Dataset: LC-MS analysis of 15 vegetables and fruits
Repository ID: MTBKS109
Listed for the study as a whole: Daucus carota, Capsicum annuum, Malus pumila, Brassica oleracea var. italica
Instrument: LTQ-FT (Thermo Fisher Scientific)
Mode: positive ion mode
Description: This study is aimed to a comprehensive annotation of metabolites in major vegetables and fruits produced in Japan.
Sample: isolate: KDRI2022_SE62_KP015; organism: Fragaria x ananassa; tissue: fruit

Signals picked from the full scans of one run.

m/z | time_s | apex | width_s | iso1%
190.002 | 600 | 9.9e4 | 43 | -
257.977 | 603 | 6.2e5 | 35 | -
208.039 | 603 | 3.3e5 | 46 | -
213.018 | 603 | 3.0e5 | 38 | -
483.902 | 603 | 1.7e5 | 25 | -
218.983 | 603 | 1.7e5 | 39 | -
296.970 | 603 | 1.7e5 | 35 | -
185.023 | 603 | 1.4e5 | 28 | -
749.419 | 603 | 1.1e5 | 42 | -
167.013 | 603 | 9.7e4 | 34 | -
410.951 | 603 | 9.6e4 | 28 | -
526.758 | 656 | 1.1e5 | 35 | -
694.680 | 656 | 1.1e5 | 39 | -
548.688 | 665 | 5.2e5 | 19 | -
716.609 | 665 | 4.3e5 | 22 | -
464.726 | 665 | 4.1e5 | 19 | -
634.647 | 665 | 3.4e5 | 19 | -
718.613 | 665 | 3.2e5 | 34 | -
802.574 | 665 | 3.1e5 | 34 | -
550.685 | 665 | 2.6e5 | 19 | -
1052.463 | 665 | 1.6e5 | 30 | -
964.530 | 670 | 3.5e5 | 25 | -
962.534 | 670 | 3.1e5 | 20 | 41
669.671 | 670 | 2.3e5 | 30 | -
798.607 | 670 | 2.2e5 | 39 | -
714.648 | 670 | 1.9e5 | 39 | -
668.672 | 670 | 1.7e5 | 35 | -
754.633 | 670 | 1.3e5 | 35 | -
202.030 | 670 | 1.2e5 | 42 | -
462.766 | 670 | 1.1e5 | 30 | -
921.558 | 670 | 1.0e5 | 30 | -
862.602 | 670 | 9.8e4 | 31 | -
585.713 | 670 | 9.4e4 | 30 | -
610.718 | 670 | 9.3e4 | 35 | -
778.641 | 670 | 9.0e4 | 31 | -
584.710 | 670 | 8.6e4 | 30 | -
794.618 | 674 | 7.5e5 | 25 | 30
878.579 | 674 | 6.2e5 | 20 | 32
410.985 | 674 | 5.8e5 | 12 | -
290.847 | 678 | 1.8e6 | 38 | 4
